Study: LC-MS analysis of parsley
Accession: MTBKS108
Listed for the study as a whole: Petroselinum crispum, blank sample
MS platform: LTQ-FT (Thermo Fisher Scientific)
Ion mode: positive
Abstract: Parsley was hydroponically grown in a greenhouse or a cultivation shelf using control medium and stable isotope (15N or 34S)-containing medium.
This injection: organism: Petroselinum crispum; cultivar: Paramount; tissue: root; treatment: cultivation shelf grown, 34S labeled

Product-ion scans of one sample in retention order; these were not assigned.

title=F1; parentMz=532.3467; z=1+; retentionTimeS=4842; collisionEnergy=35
m/z  相対強度
179.1147  4
227.1422  8
251.1455  4
256.8552  3
261.1342  7
277.1304  6
308.2315  7
317.3300  5
335.3643  17
340.3558  4
353.2241  56
359.9222  6
369.1992  4
382.0466  4
393.1816  6
400.7936  3
402.3463  4
404.1204  10
409.4552  4
429.5162  9
448.3593  4
451.7081  5
457.3423  4
469.7819  3
485.9543  8
493.7431  5
497.3214  100
501.1358  3
504.2796  7
504.9883  8
513.2225  4
514.5520  82
515.4992  18
516.1197  5
522.9913  10
523.7463  5
END

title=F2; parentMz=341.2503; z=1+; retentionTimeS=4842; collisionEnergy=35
m/z  相対強度
121.1307  3
135.1309  4
247.2927  6
323.2878  100
END

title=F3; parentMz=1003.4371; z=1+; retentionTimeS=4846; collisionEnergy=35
m/z  相対強度
328.9477  3
358.2183  3
406.3753  9
457.3069  4
475.2520  6
493.2619  8
511.3245  4
517.5764  4
544.4645  8
562.4807  13
580.3099  4
691.3289  16
692.4764  3
709.4890  19
820.4177  5
837.6636  4
838.4652  10
855.4176  5
856.4534  23
873.6555  4
874.3400  5
923.6287  4
940.5494  4
967.4872  20
984.6150  22
985.6064  100
END

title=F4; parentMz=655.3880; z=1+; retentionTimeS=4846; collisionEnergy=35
m/z  相対強度
311.2363  5
321.3788  10
327.3426  4
356.3585  5
391.1336  9
393.3102  5
407.9724  4
413.6514  6
427.9227  6
431.3236  6
437.2603  6
439.3286  6
450.4271  4
469.3417  6
475.4781  5
478.3734  14
509.3294  5
525.1832  5
534.9135  5
551.2419  9
553.6301  6
581.7396  5
583.6089  7
590.6790  8
591.4620  4
593.1636  9
594.2578  8
595.4048  14
596.6932  4
609.3950  9
619.5406  9
622.3580  14
623.3863  8
636.5264  82
637.3688  100
638.0935  7
END

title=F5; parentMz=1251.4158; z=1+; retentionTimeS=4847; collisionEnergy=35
m/z  相対強度
416.2728  21
459.0652  95
528.3267  23
648.6335  27
819.5464  82
830.7264  53
956.8309  100
977.8412  27
989.3154  31
1077.7947  16
1130.8496  80
1175.7421  24
1180.7896  70
1190.9692  58
END

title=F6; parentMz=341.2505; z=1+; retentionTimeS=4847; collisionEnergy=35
m/z  相対強度
121.0791  4
135.1107  4
146.9716  3
247.2097  6
323.2632  100
END

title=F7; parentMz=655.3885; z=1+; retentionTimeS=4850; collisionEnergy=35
m/z  相対強度
248.2605  5
357.3926  12
376.1608  6
393.3370  7
408.1728  5
422.7034  6
425.1628  7
427.3107  11
447.4894  6
453.2441  6
455.6766  8
463.3555  8
467.3359  9
475.2630  5
501.2994  10
513.0573  8
520.4612  10
525.4818  8
534.3359  10
535.9642  10
543.6213  6
563.2422  6
573.9139  6
577.1606  6
582.5654  5
595.6445  19
605.5570  5
609.3267  7
617.8143  17
622.5093  8
623.5532  9
627.1225  13
633.2822  9
636.5708  73
637.4724  100
638.2621  12
END

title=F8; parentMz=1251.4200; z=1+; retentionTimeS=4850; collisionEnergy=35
m/z  相対強度
502.2575  32
908.8143  63
992.3434  18
1021.9684  39
1071.4929  43
1079.1177  23
1188.3124  53
1189.6628  16
1196.7288  25
1204.8353  100
1232.4395  75
1233.0825  78
1234.8413  15
END

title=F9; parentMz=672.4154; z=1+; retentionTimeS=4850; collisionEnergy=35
m/z  相対強度
270.2797  12
293.3682  8
344.2899  11
354.0143  11
356.2073  12
385.2520  8
390.2825  10
412.3864  8
421.3077  14
423.4641  23
439.1972  11
485.3166  9
499.2151  9
519.8491  8
531.4415  10
551.2575  9
553.1580  18
566.4615  12
567.1808  28
569.4631  15
574.3732  12
598.8178  22
599.5003  7
602.9100  15
612.4136  16
615.8891  11
616.5710  8
626.3414  16
628.7849  27
639.6605  14
643.8266  12
644.9749  12
653.6066  65
654.5279  100
655.2073  9
664.1464  9
END

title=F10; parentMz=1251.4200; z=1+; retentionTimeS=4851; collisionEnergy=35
m/z  相対強度
425.1479  61
692.8953  58
693.7431  44
836.3234  19
847.4896  49
1012.3557  84
1095.4467  45
1112.4707  28
1122.1372  29
1125.4875  100
1155.6191  42
1201.5370  25
1219.6300  57
1234.9016  35
END

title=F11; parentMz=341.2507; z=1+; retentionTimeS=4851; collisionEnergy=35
m/z  相対強度
121.1218  3
135.0413  4
247.2944  6
305.3340  3
323.2989  100
END

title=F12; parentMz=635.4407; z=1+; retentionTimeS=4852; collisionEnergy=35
m/z  相対強度
409.3444  12
585.4628  38
602.6304  5
603.4503  10
617.4453  100
END

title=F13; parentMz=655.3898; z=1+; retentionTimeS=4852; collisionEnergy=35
m/z  相対強度
226.8708  9
277.2269  8
304.9481  8
331.3429  10
343.2050  7
347.2665  10
349.6744  6
353.0494  9
389.4171  9
393.2712  8
409.2825  7
410.2447  7
421.4120  7
427.2153  13
444.4645  12
473.1462  6
475.0491  7
480.4258  6
481.6641  7
499.2544  8
507.4604  8
523.2299  11
557.4794  9
573.2673  9
574.7289  15
595.2134  7
609.3356  7
613.0815  9
619.3890  7
622.5626  10
623.9271  10
627.2842  20
636.8218  100
637.6840  58
645.6873  6
646.4373  8
END

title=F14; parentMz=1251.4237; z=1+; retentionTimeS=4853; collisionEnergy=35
m/z  相対強度
809.5555  71
915.5481  28
1086.4338  26
1206.9788  17
1232.7615  100
1233.9130  89
END

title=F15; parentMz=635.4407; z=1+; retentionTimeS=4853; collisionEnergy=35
m/z  相対強度
409.3073  10
410.4561  4
585.5016  28
586.4843  12
603.3534  12
604.4363  3
617.4400  100
618.4462  35
END

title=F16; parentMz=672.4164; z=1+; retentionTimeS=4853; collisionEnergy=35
m/z  相対強度
282.0604  36
326.2228  20
381.2291  28
413.4338  19
414.1601  22
424.1964  15
459.3877  32
470.5598  16
497.3929  14
531.6342  18
551.1149  26
555.8067  16
564.0235  17
565.8010  17
568.6568  15
582.2416  16
596.5050  17
606.1098  18
608.0385  15
611.3275  39
612.5443  61
627.4378  24
628.3201  31
630.5250  35
636.5078  19
638.2769  28
640.5955  29
641.3926  24
642.5115  20
645.2995  33
653.6735  100
654.4567  59
655.2562  21
655.8704  14
658.3857  23
663.5754  21
END

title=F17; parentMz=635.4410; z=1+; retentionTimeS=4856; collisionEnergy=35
m/z  相対強度
409.3132  13
585.5056  38
603.4146  10
617.4445  100
END

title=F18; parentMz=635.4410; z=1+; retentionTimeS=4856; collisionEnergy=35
m/z  相対強度
409.3093  10
410.3530  4
585.4865  27
586.4672  11
603.3898  11
617.4485  100
618.5172  31
END

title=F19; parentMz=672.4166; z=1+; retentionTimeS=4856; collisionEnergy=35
m/z  相対強度
253.1755  8
254.1921  10
273.2490  10
323.2402  10
335.2783  13
355.0120  9
358.3150  8
367.9859  9
409.6547  16
419.4692  11
420.1907  10
430.2790  11
499.9666  16
509.0558  16
523.9366  13
525.1709  14
530.3745  12
598.6376  9
599.5515  10
608.3313  34
610.5142  10
612.4143  48
614.4330  11
618.7672  22
622.2186  13
626.4215  22
628.2253  27
628.8512  11
635.9288  11
636.5902  31
640.5032  25
642.5092  14
654.0102  100
655.0692  33
657.3045  16
662.9896  10
END

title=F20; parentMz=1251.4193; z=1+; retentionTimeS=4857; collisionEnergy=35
m/z  相対強度
562.9808  27
732.3005  32
747.7542  47
781.1157  15
943.6257  9
993.2815  26
1004.0024  9
1080.4153  41
1100.4229  9
1104.7593  57
1139.6072  9
1161.6425  16
1169.9919  100
1215.6616  34
1233.4431  28
1234.4138  27
END

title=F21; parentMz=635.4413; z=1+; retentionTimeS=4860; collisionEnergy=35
m/z  相対強度
409.4114  10
585.4390  33
603.5156  8
617.4019  100
END

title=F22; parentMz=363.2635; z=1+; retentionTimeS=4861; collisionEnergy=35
m/z  相対強度
221.1799  20
245.2275  4
263.1895  49
280.2110  100
345.3287  22
346.3629  17
END

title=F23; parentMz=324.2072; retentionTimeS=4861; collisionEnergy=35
m/z  相対強度
268.1723  100
END

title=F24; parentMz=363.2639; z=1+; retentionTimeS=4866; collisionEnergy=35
m/z  相対強度
221.2629  17
245.1924  5
262.1002  5
263.2178  54
280.2482  100
320.2478  4
345.3463  23
346.3308  14
END

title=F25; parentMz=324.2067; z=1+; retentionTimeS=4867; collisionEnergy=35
m/z  相対強度
212.1455  3
268.1508  100
END

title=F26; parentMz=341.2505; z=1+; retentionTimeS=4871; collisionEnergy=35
m/z  相対強度
121.0942  3
135.0753  5
247.2415  6
305.3072  3
323.2840  100
END

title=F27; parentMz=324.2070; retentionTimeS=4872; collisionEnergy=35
m/z  相対強度
268.1606  100
END

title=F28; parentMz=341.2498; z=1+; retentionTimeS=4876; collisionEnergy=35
m/z  相対強度
121.0491  4
135.1103  4
217.1611  3
247.2952  5
323.2582  100
END

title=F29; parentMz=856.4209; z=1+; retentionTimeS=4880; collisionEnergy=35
m/z  相対強度
547.4263  22
695.5477  51
709.4258  21
726.2801  5
727.4816  32
781.4205  16
806.7255  5
837.8392  28
838.5449  100
END

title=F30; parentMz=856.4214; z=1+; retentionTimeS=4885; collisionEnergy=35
m/z  相対強度
547.4029  32
581.4012  3
624.5515  6
677.5639  5
695.0543  10
695.6756  57
709.4449  22
710.4196  7
726.7574  6
727.4642  53
781.6658  22
824.5797  5
837.7361  25
838.5436  100
END

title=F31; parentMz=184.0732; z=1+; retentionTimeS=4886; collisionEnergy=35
m/z  相対強度
59.9787  15
85.9847  100
124.8712  27
166.0721  4
END

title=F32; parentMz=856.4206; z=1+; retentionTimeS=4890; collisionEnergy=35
m/z  相対強度
547.4534  41
677.6412  3
694.5985  7
695.6195  63
708.6789  5
709.5320  22
727.3389  60
781.5469  29
806.6191  3
837.9730  61
838.6108  100
END

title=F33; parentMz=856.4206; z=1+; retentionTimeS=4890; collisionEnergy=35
m/z  相対強度
547.3751  24
548.4341  4
624.3614  3
677.4691  4
695.5436  35
696.6057  11
709.4980  20
710.4972  8
727.4318  38
728.4409  11
781.5211  16
782.6545  5
838.5270  100
839.5261  25
END

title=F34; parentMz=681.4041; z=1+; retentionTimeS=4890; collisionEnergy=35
m/z  相対強度
301.2841  46
306.2448  18
376.6655  13
392.2768  13
412.7728  14
462.7030  16
469.3944  15
493.5028  17
505.5100  12
510.6043  12
511.7474  17
517.8774  16
521.4853  26
525.8508  22
529.4498  14
534.2579  33
535.5742  29
541.2206  15
545.5755  52
592.2237  24
593.4214  26
607.2245  18
617.5469  30
619.0850  59
619.7531  100
620.5688  54
628.2176  22
637.2279  17
645.3389  14
648.6308  19
649.7652  27
651.0742  17
658.4282  14
662.6571  70
663.4098  51
664.3111  18
END

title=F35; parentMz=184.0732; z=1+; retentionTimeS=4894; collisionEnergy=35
m/z  相対強度
59.9800  14
86.0054  100
124.9510  26
166.0521  6
END

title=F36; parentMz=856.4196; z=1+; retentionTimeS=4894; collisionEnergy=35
m/z  相対強度
547.4561  17
548.4245  6
695.5266  34
696.5591  14
709.4874  17
710.5043  7
727.4279  40
728.3893  10
781.5914  16
782.5750  6
838.5207  100
839.5483  28
END

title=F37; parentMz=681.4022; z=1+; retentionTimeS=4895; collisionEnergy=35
m/z  相対強度
288.3533  11
301.1156  53
336.3494  12
353.3206  9
379.3497  18
405.9313  11
427.8460  10
429.1456  8
449.5016  14
457.3202  8
461.1906  12
498.7924  26
500.6028  12
503.2095  8
508.3734  8
513.8895  16
529.1671  16
534.8389  9
538.5641  13
545.7756  25
549.1093  29
560.6836  22
565.6285  11
567.5219  8
608.7487  8
617.4102  14
618.3470  27
619.5547  100
620.6415  25
636.6119  10
637.6865  8
645.3327  16
648.9045  49
650.6059  8
662.8352  38
663.6028  46
END

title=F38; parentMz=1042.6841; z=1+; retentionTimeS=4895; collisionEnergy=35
m/z  相対強度
502.4253  27
503.4572  40
504.4307  26
520.3868  63
521.3779  100
522.3978  68
523.3117  6
534.3339  4
535.4589  5
536.3399  8
703.3035  8
704.4415  16
705.5651  9
982.8053  5
END

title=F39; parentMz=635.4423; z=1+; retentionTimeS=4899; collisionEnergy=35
m/z  相対強度
409.3894  10
585.3500  26
603.5561  3
617.4456  100
END

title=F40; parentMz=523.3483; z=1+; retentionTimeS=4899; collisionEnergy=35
m/z  相対強度
184.0428  79
185.0868  49
186.0544  63
187.0399  9
502.7326  4
504.2949  52
505.4473  100
END
